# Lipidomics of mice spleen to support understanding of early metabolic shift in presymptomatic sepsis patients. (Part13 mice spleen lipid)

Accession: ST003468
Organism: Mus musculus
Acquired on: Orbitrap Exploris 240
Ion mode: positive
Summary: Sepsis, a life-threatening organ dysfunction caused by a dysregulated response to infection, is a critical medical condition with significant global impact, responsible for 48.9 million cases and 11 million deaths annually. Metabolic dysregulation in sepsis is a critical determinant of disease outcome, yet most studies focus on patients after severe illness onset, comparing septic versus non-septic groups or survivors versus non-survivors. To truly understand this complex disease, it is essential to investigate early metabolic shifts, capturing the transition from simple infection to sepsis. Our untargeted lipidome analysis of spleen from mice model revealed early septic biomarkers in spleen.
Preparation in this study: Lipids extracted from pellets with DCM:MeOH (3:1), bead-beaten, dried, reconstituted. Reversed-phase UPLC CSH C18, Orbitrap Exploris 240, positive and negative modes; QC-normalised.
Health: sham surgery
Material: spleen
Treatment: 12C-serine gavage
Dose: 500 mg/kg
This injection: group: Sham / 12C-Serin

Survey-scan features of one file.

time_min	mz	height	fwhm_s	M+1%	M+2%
10.51	1054.352	6.9e6	10	101	98
10.51	1040.331	3.8e6	11	83	67
10.52	998.289	2.5e8	10	94	89
10.53	1026.320	1.2e7	10	101	94
10.53	694.496	2.2e6	10	48	-
10.54	708.512	5.6e7	10	50	13
10.54	202.078	6.9e6	10	13	-
10.54	1005.288	5.4e6	10	27	-
10.54	706.496	5.0e6	8	60	-
10.55	736.543	2.2e8	10	53	14
10.55	663.454	9.3e7	10	48	11
10.55	680.481	6.7e7	10	47	11
10.55	1398.990	2.0e7	8	93	53
10.55	685.436	1.7e7	11	40	10
10.55	764.575	1.1e7	9	50	14
10.55	750.558	6.6e6	10	63	19
10.55	744.553	3.3e6	14	43	-
10.55	1021.216	2.1e6	10	-	-
10.56	722.528	3.0e7	10	52	13
10.56	1342.927	1.0e7	7	97	49
10.57	1347.883	2.9e6	7	96	51
10.57	1384.972	2.1e6	6	75	53
10.58	701.410	1.4e7	11	46	16
10.58	748.585	3.8e6	11	47	-
10.58	1402.001	3.1e6	8	25	-
10.59	1370.958	4.1e6	8	97	47
10.62	794.569	6.1e6	10	49	16
10.63	796.621	4.5e6	14	57	-
10.74	984.237	3.3e6	11	94	88
10.90	822.637	2.2e6	15	52	13
10.92	720.590	2.3e7	14	44	11
10.92	834.220	2.8e6	11	78	69
10.96	744.554	8.3e6	11	46	13
10.98	812.616	7.8e6	13	51	15
11.03	752.559	1.1e7	11	47	13
11.06	776.559	6.1e6	11	49	-
11.10	746.606	3.7e7	15	46	12
11.42	834.220	1.1e7	10	83	71
11.56	796.622	3.8e6	15	52	15
11.73	702.543	2.1e6	14	44	-
11.80	770.570	2.2e6	12	49	12
11.95	752.559	1.1e7	12	48	14
11.95	838.632	3.4e6	13	56	15
12.06	759.638	3.3e6	13	46	13
12.12	984.237	2.8e6	12	92	84
12.17	762.601	1.4e7	15	47	12
12.28	684.203	7.9e6	11	67	52
12.55	892.298	3.2e7	11	84	70
12.55	811.669	1.4e7	13	50	14
12.55	788.616	1.2e7	28	51	14
12.68	908.239	2.5e6	11	86	-
12.78	1040.299	2.4e6	12	98	90
12.82	796.585	5.9e6	13	51	15
13.05	1012.268	3.6e6	5	101	91
13.07	984.237	7.4e6	9	89	84
13.07	814.633	2.3e6	16	-	-
13.15	774.253	1.7e7	5	73	58
13.15	667.177	6.0e6	5	66	48
13.15	757.227	4.0e6	5	78	59
13.16	824.652	3.2e6	6	62	-
13.19	1128.370	3.3e7	4	103	101
13.19	1100.338	1.7e7	5	104	107
13.19	1114.350	9.1e6	4	100	104
13.19	203.086	3.9e6	3	-	-
13.19	1073.460	3.8e6	4	-	-
13.19	1095.237	3.4e6	4	48	40
13.19	1093.237	2.6e6	4	92	-
13.19	1113.333	2.2e6	5	-	-
13.19	1075.458	2.1e6	4	-	-
13.20	1072.308	5.2e8	4	105	103
13.20	202.078	1.6e7	4	10	-
13.20	1073.186	2.9e6	4	-	-
13.20	359.028	2.8e6	3	-	-
13.20	830.608	2.7e6	5	-	-
13.21	746.569	1.3e7	5	47	11
13.21	722.528	2.3e6	63	-	-
13.21	1026.284	2.2e6	4	-	-
13.21	1039.270	2.2e6	5	-	-
13.22	984.237	1.6e7	5	98	85
13.22	1040.299	1.3e7	4	94	92
13.22	967.211	3.1e6	4	90	81
13.22	1012.268	3.0e6	4	92	85
13.22	1027.284	2.3e6	4	82	50
13.23	848.272	3.3e7	4	86	68
13.23	636.557	2.4e6	4	40	-
13.27	780.591	2.3e6	5	46	-
13.27	799.669	2.2e6	5	52	-
13.29	774.253	2.7e6	4	79	68
13.31	536.613	5.6e6	4	42	-
13.32	808.666	2.4e6	4	61	14
13.37	908.239	2.7e6	3	87	72
13.39	1044.204	7.7e6	5	99	93
13.39	1100.267	5.5e6	5	98	102
13.40	748.622	7.9e6	5	47	12
13.40	1134.254	4.5e6	6	-	-
13.40	1136.253	4.4e6	6	70	42
13.40	1190.316	2.4e6	5	98	-
13.40	1072.234	2.1e6	5	101	96
13.41	780.590	1.0e7	4	46	15
13.42	744.206	4.2e6	4	69	59
